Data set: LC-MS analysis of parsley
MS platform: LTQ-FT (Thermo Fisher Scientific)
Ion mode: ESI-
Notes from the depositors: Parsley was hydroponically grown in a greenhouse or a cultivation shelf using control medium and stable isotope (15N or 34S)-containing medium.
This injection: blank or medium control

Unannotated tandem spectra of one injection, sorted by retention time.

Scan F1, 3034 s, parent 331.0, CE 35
315.7 <78>
313.2 <831>
302.8 <87>
299.9 <27>
295.2 <139>
293.4 <44>
291.1 <52>
289.0 <24>
287.0 <166>
285.1 <999>
279.1 <48>
271.3 <55>
269.1 <140>
243.1 <25>
235.0 <101>
178.2 <21>
99.1 <84>
97.2 <21>

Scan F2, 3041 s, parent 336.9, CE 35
336.9 <159>
321.2 <99>
319.3 <135>
318.7 <71>
317.9 <150>
311.1 <47>
299.0 <69>
295.2 <39>
294.3 <41>
293.2 <387>
292.6 <629>
291.0 <183>
288.1 <28>
281.1 <30>
275.1 <42>
274.3 <26>
256.8 <34>
249.0 <42>
207.2 <42>
190.9 <999>
180.9 <27>
146.8 <101>

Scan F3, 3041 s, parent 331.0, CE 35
330.9 <36>
329.1 <28>
322.1 <24>
313.3 <571>
312.6 <100>
311.2 <25>
303.0 <20>
295.3 <159>
287.0 <42>
286.2 <22>
285.0 <999>
271.2 <50>
269.3 <32>
262.4 <21>
254.5 <32>
235.1 <79>
227.2 <49>
217.1 <46>

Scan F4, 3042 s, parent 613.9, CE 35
604.7 <339>
603.8 <999>
599.9 <189>
596.2 <166>
590.9 <337>
578.2 <113>
570.9 <163>
570.3 <219>
568.9 <124>
567.7 <525>
567.0 <606>
551.2 <129>
540.6 <270>
526.2 <250>
525.0 <306>
497.2 <195>
255.2 <236>
237.1 <165>

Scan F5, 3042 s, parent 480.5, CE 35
463.0 <587>
462.1 <999>
461.1 <497>
460.2 <565>
457.2 <423>
444.4 <336>
442.6 <192>
436.7 <659>
434.0 <550>
411.9 <317>
409.0 <452>
406.8 <183>
403.4 <285>
375.5 <369>
369.3 <554>
366.0 <183>
350.1 <202>
336.8 <353>
332.0 <174>
330.9 <599>
281.1 <493>
238.3 <249>

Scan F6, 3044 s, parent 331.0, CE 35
315.1 <51>
313.2 <686>
312.4 <190>
311.1 <109>
297.1 <73>
295.3 <152>
291.0 <58>
287.2 <78>
286.1 <140>
285.1 <999>
283.2 <40>
277.3 <39>
276.3 <117>
270.9 <127>
269.1 <72>
259.0 <36>
257.1 <158>
243.4 <52>
234.9 <108>
203.2 <50>
197.0 <39>
188.5 <29>

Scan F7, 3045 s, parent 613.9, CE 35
613.8 <266>
595.5 <265>
586.0 <999>
577.6 <719>
570.6 <474>
569.2 <720>
568.0 <567>
546.1 <242>
544.8 <963>
535.5 <663>
469.1 <313>
362.4 <400>
359.7 <153>
346.0 <219>
313.1 <429>
247.1 <243>

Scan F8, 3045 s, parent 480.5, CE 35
462.3 <272>
461.7 <436>
444.1 <138>
442.7 <196>
435.9 <126>
435.0 <999>
433.8 <441>
422.3 <140>
421.1 <190>
420.1 <124>
413.0 <87>
412.1 <245>
405.9 <288>
401.4 <78>
398.3 <124>
348.4 <141>
334.2 <360>
331.0 <137>
281.1 <85>
271.1 <184>
265.5 <270>
168.9 <140>

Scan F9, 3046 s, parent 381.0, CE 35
367.3 <259>
364.8 <56>
363.2 <999>
362.4 <225>
361.1 <330>
354.9 <56>
352.3 <223>
347.2 <76>
346.2 <119>
339.4 <123>
337.1 <962>
335.1 <614>
334.1 <169>
313.5 <170>
309.1 <124>
294.0 <123>
285.0 <113>
261.3 <61>
200.7 <76>
195.3 <61>
179.2 <191>
169.2 <260>

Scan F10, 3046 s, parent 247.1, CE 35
229.2 <999>

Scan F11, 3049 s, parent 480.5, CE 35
462.7 <300>
461.8 <216>
460.3 <261>
440.1 <114>
436.8 <372>
434.9 <999>
434.2 <341>
421.5 <137>
419.3 <303>
416.3 <150>
412.9 <295>
407.3 <326>
396.6 <110>
391.5 <181>
384.0 <208>
376.5 <222>
369.5 <220>
334.9 <177>
320.1 <138>
308.1 <122>
281.0 <473>
211.2 <138>

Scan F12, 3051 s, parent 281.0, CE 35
281.1 <114>
265.1 <947>
263.0 <999>
261.3 <32>
253.0 <56>
239.1 <30>
237.1 <911>
235.1 <375>
223.1 <31>
209.3 <140>
207.0 <42>
190.9 <47>
183.3 <36>
180.7 <34>
179.3 <39>
163.1 <24>
137.2 <54>
96.8 <26>

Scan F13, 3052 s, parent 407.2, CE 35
391.0 <114>
390.1 <180>
389.2 <341>
388.3 <146>
387.1 <116>
365.1 <67>
364.1 <94>
362.9 <176>
361.0 <999>
349.1 <55>
343.1 <137>
339.0 <101>
333.4 <88>
327.1 <117>
305.1 <86>
287.3 <82>
259.5 <90>
255.1 <62>
235.3 <59>
220.7 <62>
219.1 <56>
155.3 <56>

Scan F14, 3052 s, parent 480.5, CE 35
465.2 <286>
463.0 <516>
462.3 <448>
461.6 <596>
460.1 <285>
436.3 <318>
434.8 <189>
434.2 <999>
428.3 <591>
419.4 <195>
405.0 <274>
396.1 <211>
388.3 <308>
378.2 <444>
366.1 <374>
364.3 <286>
336.9 <311>
333.5 <281>
331.2 <560>
281.2 <879>
259.3 <201>
223.2 <267>

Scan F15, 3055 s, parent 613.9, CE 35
604.6 <848>
596.7 <110>
595.9 <593>
593.3 <346>
590.1 <254>
582.1 <999>
569.6 <932>
568.2 <986>
567.0 <140>
560.8 <127>
557.9 <375>
554.2 <301>
553.4 <345>
543.3 <222>
540.6 <169>
535.9 <220>
497.3 <685>
459.0 <705>
425.3 <140>
391.4 <413>
309.2 <566>

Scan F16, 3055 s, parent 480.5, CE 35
480.8 <79>
480.2 <117>
465.0 <164>
463.5 <132>
462.4 <213>
461.4 <218>
460.1 <295>
437.2 <299>
436.6 <256>
435.6 <127>
434.1 <999>
419.1 <194>
400.7 <124>
393.1 <123>
390.4 <162>
372.0 <129>
331.2 <112>
318.1 <171>
312.2 <76>
281.3 <98>
261.2 <93>
162.1 <110>

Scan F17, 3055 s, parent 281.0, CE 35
281.1 <143>
277.2 <29>
265.2 <935>
263.0 <883>
261.1 <57>
253.4 <57>
237.1 <999>
235.1 <371>
218.1 <22>
213.0 <39>
195.1 <21>
176.1 <35>
157.1 <50>
94.1 <27>

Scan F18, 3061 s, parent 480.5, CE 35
471.7 <685>
461.6 <866>
460.4 <212>
458.7 <447>
437.2 <193>
436.2 <354>
435.6 <669>
434.6 <166>
433.9 <999>
421.7 <179>
415.0 <193>
411.6 <624>
410.3 <113>
409.3 <165>
391.9 <200>
383.9 <197>
372.2 <136>
335.1 <164>
331.0 <548>
281.1 <662>
231.0 <228>
169.0 <262>

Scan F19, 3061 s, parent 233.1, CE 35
233.2 <60>
217.2 <28>
215.2 <999>

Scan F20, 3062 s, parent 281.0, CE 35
280.9 <65>
274.8 <61>
265.2 <765>
263.1 <894>
261.0 <139>
251.1 <77>
243.9 <21>
239.2 <67>
237.0 <999>
235.1 <340>
213.1 <47>
189.0 <28>
113.0 <74>

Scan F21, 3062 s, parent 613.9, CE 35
603.7 <301>
596.7 <265>
595.5 <999>
581.7 <195>
568.0 <279>
546.1 <111>
507.6 <159>
497.8 <363>
477.5 <154>
460.4 <120>
271.4 <101>
253.2 <291>
243.0 <101>

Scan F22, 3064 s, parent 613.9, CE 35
595.8 <418>
593.9 <467>
589.0 <671>
573.2 <242>
572.2 <931>
570.7 <300>
570.1 <761>
569.1 <386>
567.5 <564>
552.2 <215>
521.8 <335>
516.3 <310>
510.1 <498>
489.5 <383>
469.7 <999>
443.3 <697>
354.3 <179>
342.8 <197>
317.1 <214>
288.9 <231>
285.1 <214>
232.2 <552>

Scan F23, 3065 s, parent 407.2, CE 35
407.1 <91>
393.3 <82>
389.4 <448>
388.8 <999>
380.4 <77>
373.3 <228>
371.8 <239>
363.8 <125>
363.2 <519>
361.1 <879>
353.0 <123>
338.9 <217>
327.3 <102>
323.8 <243>
317.3 <124>
316.5 <473>
311.1 <414>
293.3 <84>
235.2 <98>
214.7 <81>
181.3 <93>
137.2 <293>

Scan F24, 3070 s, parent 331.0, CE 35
315.9 <34>
314.8 <43>
313.3 <999>
312.2 <91>
311.1 <70>
303.0 <61>
301.9 <34>
295.3 <145>
286.9 <160>
285.1 <532>
283.9 <28>
273.2 <48>
271.1 <137>
270.2 <27>
259.2 <27>
235.0 <181>
209.0 <40>
201.2 <80>
198.9 <46>
185.0 <48>
181.0 <89>
161.1 <29>

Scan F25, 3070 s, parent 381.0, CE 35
377.1 <109>
366.9 <97>
365.5 <149>
363.3 <854>
362.7 <566>
361.1 <419>
360.1 <89>
353.1 <606>
352.1 <207>
351.3 <144>
344.1 <183>
339.0 <117>
337.2 <999>
336.1 <276>
335.2 <740>
325.4 <179>
321.3 <82>
301.3 <229>
294.2 <190>
293.0 <113>
253.7 <97>
231.2 <97>

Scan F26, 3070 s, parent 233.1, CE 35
233.3 <35>
217.1 <30>
215.2 <999>

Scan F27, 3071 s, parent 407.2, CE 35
389.6 <114>
388.9 <557>
388.2 <85>
387.2 <78>
373.3 <697>
364.0 <147>
362.9 <999>
361.2 <627>
347.2 <178>
343.2 <63>
338.8 <122>
329.2 <63>
328.0 <77>
318.8 <48>
313.4 <48>
311.1 <55>
310.1 <45>
294.0 <95>
210.9 <74>
193.0 <62>
181.9 <107>
173.1 <134>

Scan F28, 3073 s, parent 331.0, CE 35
316.9 <45>
315.1 <51>
313.4 <871>
312.7 <444>
311.0 <35>
297.1 <114>
295.2 <502>
289.5 <60>
287.3 <109>
285.9 <63>
285.0 <999>
271.2 <176>
269.2 <202>
243.1 <90>
242.2 <37>
237.1 <77>
235.2 <256>
229.3 <35>
223.0 <45>
183.0 <36>
181.0 <79>
169.3 <37>

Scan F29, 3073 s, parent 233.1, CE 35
217.2 <26>
215.2 <999>
189.0 <34>

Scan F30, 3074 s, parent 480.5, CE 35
472.0 <135>
463.3 <414>
462.3 <201>
457.9 <363>
452.9 <177>
438.2 <186>
436.5 <361>
434.2 <999>
421.8 <99>
420.4 <106>
412.7 <118>
412.0 <159>
407.1 <95>
392.9 <138>
390.1 <135>
385.5 <203>
383.9 <128>
352.7 <230>
331.1 <146>
319.5 <156>
285.4 <232>
253.1 <117>
